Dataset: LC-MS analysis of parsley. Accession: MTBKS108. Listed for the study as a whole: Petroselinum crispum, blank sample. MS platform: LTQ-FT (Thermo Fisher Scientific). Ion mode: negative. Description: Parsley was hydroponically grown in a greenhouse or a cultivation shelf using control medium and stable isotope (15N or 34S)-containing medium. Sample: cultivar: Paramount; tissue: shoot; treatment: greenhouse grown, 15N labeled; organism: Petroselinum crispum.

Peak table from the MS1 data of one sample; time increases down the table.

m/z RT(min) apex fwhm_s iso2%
789.3118 13.67 1.7e4 16 -
179.0556 13.70 2.9e4 8 -
581.6193 13.70 2.2e4 10 -
615.1801 13.74 3.6e4 10 -
637.2192 13.74 2.9e4 12 -
545.1721 13.74 1.9e4 12 -
179.0559 13.77 6.2e4 12 -
751.1900 13.77 3.9e4 10 -
863.2864 13.77 2.6e4 10 -
1093.3040 13.77 2.5e4 10 -
697.2397 13.77 2.5e4 8 -
415.1093 13.80 9.5e4 12 -
371.1196 13.80 6.6e4 16 -
179.0565 13.80 4.5e4 9 -
489.1826 13.84 8.0e4 9 -
781.2029 13.84 5.4e4 7 -
387.1144 13.84 5.0e4 11 -
341.1091 13.84 4.4e4 11 -
439.0859 13.84 4.3e4 9 -
519.1929 13.84 2.3e4 9 -
893.2972 13.87 8.2e4 9 -
609.1883 13.87 7.0e4 11 -
267.0724 13.87 3.6e4 9 -
205.0353 13.87 1.8e4 18 -
457.0965 13.89 7.3e4 7 -
799.2110 13.89 6.9e4 9 -
807.2529 13.89 4.1e4 7 -
567.1542 13.89 3.6e4 12 -
675.2116 13.89 3.3e4 7 -
353.1091 13.89 2.7e4 12 -
477.1460 13.89 2.7e4 7 -
433.1200 13.89 2.5e4 7 -
275.5913 13.89 2.1e4 7 -
523.1879 13.89 2.1e4 7 -
961.2636 13.93 9.6e4 6 -
537.2035 13.93 7.8e4 7 -
601.1293 13.93 7.2e4 10 -
356.6174 13.93 7.1e4 6 -
563.1826 13.93 6.8e4 13 -
1107.3445 13.93 5.7e4 6 -
969.3052 13.93 5.6e4 6 -
771.2398 13.93 5.6e4 10 -
549.1672 13.93 5.3e4 15 31
104.5333 13.93 4.8e4 7 -
945.2920 13.93 4.4e4 8 -
625.2192 13.93 3.8e4 7 -
857.2767 13.93 3.4e4 6 -
104.5335 13.93 2.9e4 6 -
389.1301 13.93 2.1e4 9 -
581.6247 13.93 2.1e4 6 -
565.1983 13.93 1.8e4 11 -
814.2542 13.93 1.7e4 6 -
815.2666 13.96 7.1e4 8 -
1109.3610 13.96 6.9e4 6 -
741.2293 13.96 2.8e4 11 -
841.2446 14.00 5.9e4 5 -
517.1408 14.00 5.7e4 25 -
947.3078 14.00 5.6e4 7 -
779.2082 14.00 5.5e4 9 -
769.2240 14.00 5.3e4 7 -
649.1827 14.00 4.8e4 7 10
209.0674 14.00 4.5e4 7 -
473.1513 14.00 4.2e4 7 -
1225.3707 14.00 4.2e4 7 -
1211.3920 14.00 3.9e4 5 -
637.1831 14.00 3.7e4 9 -
607.1725 14.00 3.4e4 20 -
1123.3395 14.00 2.5e4 5 -
619.2099 14.00 2.4e4 5 -
825.2503 14.00 2.2e4 9 -
443.1041 14.00 2.1e4 9 -
941.2973 14.00 1.9e4 7 -
325.0223 14.00 1.7e4 7 -
943.2756 14.02 9.3e4 7 -
513.1097 14.02 6.4e4 7 -
845.1103 14.02 5.2e4 11 -
675.1620 14.02 4.7e4 9 -
739.2138 14.02 4.7e4 11 -
635.2035 14.02 4.0e4 9 -
957.2558 14.02 4.0e4 7 -
737.2343 14.02 4.0e4 11 -
1249.3712 14.02 2.6e4 7 -
1381.2686 14.02 2.5e4 29 -
941.2595 14.02 2.3e4 7 -
351.0409 14.02 2.2e4 9 -
1105.0216 14.02 2.1e4 7 -
779.1732 14.02 1.8e4 7 -
168.5387 14.02 1.8e4 7 -
982.2605 14.02 1.7e4 7 -
850.0244 14.02 1.7e4 13 -
603.1409 14.05 8.5e4 13 -
617.1195 14.05 7.9e4 9 -
915.2662 14.05 7.7e4 7 -
471.1355 14.05 7.0e4 9 -
647.1516 14.05 6.6e4 9 14
263.0672 14.05 4.8e4 11 -
953.2442 14.05 4.7e4 7 -
929.2454 14.05 3.9e4 7 -
617.1278 14.05 3.6e4 12 -
613.9252 14.05 3.4e4 19 -
751.1610 14.05 3.2e4 9 -
439.0990 14.05 2.8e4 9 -
690.6631 14.05 2.8e4 19 -
308.0706 14.05 2.7e4 9 -
765.1927 14.05 2.2e4 9 -
561.1672 14.05 2.0e4 9 -
601.1518 14.05 2.0e4 7 -
1105.0473 14.05 1.9e4 10 -
575.1312 14.05 1.8e4 9 -
850.0464 14.05 1.8e4 12 -
633.1878 14.07 3.2e4 9 -
737.1844 14.07 3.1e4 8 -
427.1093 14.07 2.4e4 12 -
618.1448 14.07 2.3e4 9 -
573.1414 14.07 2.2e4 8 -
409.2832 14.07 1.7e4 35 -
651.1832 14.11 2.5e4 16 -
645.1879 14.19 1.8e4 21 -
203.0193 14.26 6.3e4 9 -
379.0518 14.26 2.7e4 33 -
374.9971 14.42 2.4e4 14 -
707.1877 14.46 2.4e4 38 -
407.0467 14.50 7.0e4 19 3
445.0024 14.53 8.4e4 24 7
787.1168 14.53 6.2e4 24 6
649.0289 14.53 3.1e4 19 -
1129.2322 14.62 1.7e4 26 21
887.2501 14.66 4.4e4 36 11
374.9971 14.66 2.1e4 24 -
717.1123 14.69 1.7e4 36 -
203.0200 14.77 4.0e4 15 -
445.1198 14.90 3.5e4 29 -
476.1336 14.90 1.9e4 39 -
647.2034 14.94 2.3e4 53 9
533.1723 14.98 2.3e4 37 -
515.1253 15.02 2.7e4 27 5
685.1826 15.02 2.6e4 54 7
191.0194 15.27 3.7e4 20 -
763.1171 15.44 7.2e4 50 4
191.0200 15.44 4.3e4 42 -
875.2503 15.44 2.2e4 49 -
1105.2322 15.44 1.9e4 42 18
439.0763 15.49 3.5e4 92 -
781.1894 15.49 2.0e4 72 -
695.1879 15.53 2.8e4 55 8
421.0024 15.57 9.5e4 50 6
191.0195 15.61 4.0e4 47 -
387.1144 15.61 2.8e4 69 -
650.9849 15.61 2.5e4 45 -
613.0292 15.65 2.1e4 42 8
341.1090 15.97 2.4e4 116 -
387.1143 16.06 3.5e4 49 -
475.1300 16.70 7.0e4 85 -
387.1143 17.48 2.2e4 212 -
517.1405 18.72 2.7e4 80 -
549.1665 20.42 7.1e4 17 3
503.1613 20.42 4.2e4 17 2
643.1720 20.42 2.6e4 44 5
297.1192 20.58 6.1e4 12 -
343.1247 20.58 4.9e4 16 -
563.1830 20.63 3.8e4 10 -
603.1776 20.63 3.6e4 19 -
519.1569 20.63 2.9e4 10 -
915.2678 20.67 5.7e4 7 -
618.1453 20.67 3.7e4 7 -
573.1420 20.67 3.5e4 10 -
308.0708 20.67 2.9e4 10 79
929.2468 20.67 2.5e4 7 -
661.1156 20.67 2.4e4 7 -
431.1771 20.67 2.4e4 7 -
351.0413 20.67 2.3e4 7 -
263.0672 20.67 1.9e4 7 -
669.0807 20.70 3.5e4 9 -
441.0886 20.70 2.6e4 9 -
979.1554 20.70 2.4e4 7 -
737.2347 20.70 2.4e4 9 -
475.1670 20.70 2.3e4 9 -
191.0193 20.93 2.3e4 14 -
421.0024 20.97 3.3e4 18 7
191.0197 20.97 2.6e4 17 -
191.0200 21.07 2.5e4 15 -
295.1035 21.18 3.0e4 22 2
617.1261 22.98 2.8e4 46 8
661.1821 24.88 4.5e4 49 5
389.1089 25.38 2.5e4 71 2
473.1331 25.48 3.0e4 14 4
685.1821 25.53 8.5e4 25 6
645.1881 25.53 3.7e4 44 -
359.0985 25.53 1.8e4 14 -
540.1006 25.76 2.7e4 69 -
483.0794 25.85 1.7e4 58 8
387.0933 25.94 5.1e4 16 2
339.1298 26.03 4.9e4 13 -
385.1353 26.03 3.6e4 13 -
421.1352 26.26 3.6e4 49 2
393.1767 26.49 3.0e4 17 -
397.1351 26.77 1.7e4 16 -
309.1192 26.81 3.3e4 38 -
541.2136 26.85 2.9e4 24 3
389.1089 26.90 5.4e4 16 -
363.1661 26.94 3.1e4 13 -
483.0793 26.94 2.5e4 13 7
393.1768 26.94 1.7e4 13 -
540.1007 27.12 7.0e4 13 -
375.1297 27.16 2.9e4 10 -
421.1352 27.20 8.4e4 15 2
671.2400 27.20 3.4e4 13 6
363.1662 27.24 2.3e4 18 -
477.1250 27.29 3.8e4 13 -
395.1560 27.37 3.6e4 34 -
391.1611 27.37 1.9e4 16 -
659.2763 27.42 5.0e4 28 -
591.2141 27.42 1.7e4 13 -
397.1352 27.55 2.8e4 13 -
511.2034 27.59 2.4e4 16 -
713.2460 27.76 2.6e4 25 7
363.1663 27.76 2.0e4 30 -
237.0442 27.80 2.9e4 20 -
349.0731 27.80 2.7e4 23 4
507.1722 27.80 2.3e4 15 -
351.1428 27.80 1.9e4 12 -
601.2172 27.80 1.8e4 23 -
681.1735 27.84 4.8e4 17 5
395.1560 27.89 5.1e4 15 -
887.2509 27.89 4.0e4 17 -
147.7093 27.89 2.4e4 23 -
807.2950 27.93 8.9e4 20 4
839.2842 27.93 3.2e4 17 10
441.1615 27.97 5.6e4 20 2
327.1299 28.05 2.6e4 15 -
391.1611 28.09 1.9e4 15 -
887.2504 28.17 7.3e4 13 9
681.1734 28.17 4.8e4 13 6
891.2787 28.17 4.4e4 13 8
147.7093 28.22 3.2e4 13 -
805.2798 28.22 2.9e4 15 -
221.5632 28.22 2.0e4 13 -
237.0442 28.22 1.9e4 13 -
311.1350 28.30 1.8e4 21 -
411.1874 28.39 2.4e4 30 -
407.1559 28.47 9.0e4 10 -
517.1593 28.47 8.5e4 13 3
361.1506 28.51 5.0e4 15 -
479.1771 28.51 2.2e4 13 -
421.1353 28.56 4.3e4 15 -
461.1301 28.60 2.7e4 12 -
481.1927 28.68 5.3e4 17 -
773.3442 28.68 1.9e4 12 -
423.0603 28.76 9.0e4 43 -
493.1563 28.76 6.2e4 15 2
565.1775 28.76 2.3e4 15 -
429.1403 28.76 1.8e4 15 -
401.1666 28.80 3.7e4 13 -
459.1720 28.85 2.7e4 13 -
413.1666 28.85 1.9e4 15 -
323.1350 28.89 2.1e4 33 -
493.1926 28.93 3.8e4 10 -
611.2193 28.93 2.1e4 13 -
381.1767 28.98 7.3e4 16 -
389.1090 28.98 2.0e4 13 -
363.1662 29.02 5.6e4 28 -
553.1779 29.06 2.8e4 23 -
393.1768 29.06 2.1e4 18 -
511.2035 29.06 1.7e4 30 -
353.1454 29.11 8.9e4 15 1
399.1508 29.11 6.7e4 15 -
507.1722 29.11 2.4e4 53 -
471.1721 29.11 2.0e4 18 -
443.1772 29.15 2.5e4 36 -
397.1716 29.15 2.2e4 28 -
439.1458 29.23 2.7e4 33 6
301.0931 29.23 2.7e4 16 -
347.0985 29.28 2.5e4 16 -
391.1610 29.36 4.6e4 18 3
361.1141 29.41 2.5e4 10 -
513.2188 29.45 4.8e4 23 2
409.1352 29.49 7.9e4 33 -
395.1561 29.49 2.4e4 18 -
441.1614 29.49 2.3e4 15 -
423.0603 29.53 9.7e4 15 3
463.1095 29.57 2.4e4 15 -
455.1771 29.70 4.0e4 64 -
407.1558 29.74 1.0e5 13 -
361.1506 29.78 4.6e4 13 -
775.1421 29.78 3.9e4 38 10
661.2346 29.84 2.2e4 26 -
541.2137 29.88 6.6e4 51 -
381.1534 29.88 5.3e4 26 -
323.1350 29.88 2.3e4 28 -
361.1142 29.92 9.2e4 16 1
345.0828 29.92 4.9e4 36 -
599.1616 29.92 4.8e4 13 4
377.1455 29.96 2.2e4 21 -
449.2030 30.00 5.6e4 15 -
405.1404 30.00 2.8e4 43 -
399.1509 30.00 2.3e4 18 -
433.1352 30.04 5.4e4 12 -
341.1456 30.04 3.8e4 22 -
479.1408 30.04 2.4e4 17 -
495.2083 30.08 3.0e4 31 -
521.1876 30.08 2.8e4 33 -
353.1454 30.13 6.0e4 12 -
409.1717 30.13 5.2e4 48 -
399.1509 30.13 4.3e4 10 -
379.1612 30.21 2.5e4 44 -
549.1463 30.21 1.7e4 42 -
351.1298 30.29 9.8e4 30 1
561.1857 30.34 5.8e4 25 -
381.1769 30.42 6.2e4 15 -
355.1071 30.42 3.3e4 29 -
473.1880 30.50 1.9e4 24 -
877.3553 30.54 4.0e4 14 9
715.3032 30.54 3.6e4 29 7
136.3921 30.58 4.2e4 19 -
204.5875 30.58 2.6e4 19 -
727.3392 30.58 2.2e4 14 -
204.5860 30.58 2.1e4 19 -
381.1226 30.58 1.8e4 26 -
945.3087 30.58 1.8e4 12 -
673.2930 30.62 6.8e4 16 7
445.1387 30.62 5.2e4 21 -
831.2578 30.62 2.9e4 11 13
399.1333 30.62 2.7e4 14 16
1159.4679 30.62 2.4e4 12 18
719.2803 30.62 2.2e4 19 -
809.3119 30.62 1.9e4 12 -
583.2742 30.66 5.6e4 30 -
143.7082 30.69 2.8e4 14 -
787.2331 30.69 1.8e4 19 -
511.2037 30.73 2.8e4 28 -
389.1456 30.73 1.7e4 16 -
445.1930 30.77 5.6e4 14 -
351.1299 30.77 4.4e4 10 -
377.1456 30.77 2.8e4 16 -
371.1562 30.77 2.6e4 14 -
495.2085 30.82 7.2e4 16 -
309.1194 30.82 5.3e4 25 -
375.1663 30.82 3.3e4 9 -
895.3081 30.82 3.2e4 21 -
683.2899 30.82 2.0e4 14 -
741.2451 30.85 6.3e4 23 7
927.3347 30.85 4.4e4 19 13
143.7082 30.85 3.4e4 9 -
715.3149 30.85 2.1e4 14 -
219.1007 30.89 3.3e4 9 -
783.2559 30.93 7.7e4 16 8
747.1984 30.93 7.2e4 11 9
215.5617 30.93 2.3e4 30 -
215.5600 30.93 1.8e4 33 -
711.2353 30.97 4.3e4 14 -
881.2926 30.97 1.9e4 14 -
1159.3219 30.97 1.7e4 16 17
315.0725 31.01 6.2e4 16 -
337.1506 31.01 3.4e4 23 -
395.1925 31.08 3.5e4 16 -
449.1668 31.08 2.0e4 30 -
351.1299 31.17 6.8e4 25 -
507.2086 31.17 4.8e4 16 -
461.2030 31.17 2.6e4 16 -
341.0914 31.20 4.4e4 28 -
469.1929 31.20 3.8e4 16 -
279.1089 31.20 3.6e4 26 -
643.2820 31.20 2.1e4 26 -
423.1875 31.20 1.9e4 16 -
523.2034 31.24 4.8e4 49 -
525.2192 31.28 5.0e4 19 -
363.1662 31.36 9.7e4 19 -
951.2969 31.36 4.7e4 27 -
773.3446 31.36 2.3e4 12 -
158.3840 31.36 2.2e4 14 -
825.3392 31.36 2.1e4 14 -
391.1247 31.40 1.9e4 17 -
705.2643 31.40 1.7e4 24 -
693.2606 31.44 2.9e4 14 -
533.1514 31.48 6.2e4 30 3
487.1460 31.48 2.2e4 32 -
963.2970 31.48 2.0e4 25 -
325.0932 31.48 1.9e4 16 -
375.0934 31.48 1.8e4 12 -
407.1561 31.48 1.7e4 25 -
411.1873 31.52 5.4e4 14 -
457.1927 31.56 6.5e4 18 -
741.2815 31.56 1.8e4 13 -
887.3386 31.59 2.7e4 18 7
451.2187 31.59 2.3e4 18 -
805.2403 31.59 2.1e4 23 14
158.3839 31.59 2.0e4 11 -
887.3019 31.66 5.2e4 11 10
375.0935 31.74 2.2e4 21 -
329.0880 31.78 1.0e5 28 1
741.2448 31.78 3.4e4 17 7
659.1827 31.78 2.7e4 12 -
823.3076 31.86 3.9e4 20 9
597.2035 31.86 3.7e4 22 4
137.0518 31.86 1.7e4 24 -
527.1540 31.95 2.5e4 19 -
449.2029 32.02 4.5e4 19 -
379.1611 32.10 2.8e4 19 -
909.2508 32.18 1.9e4 12 -
895.2342 32.22 3.3e4 12 10
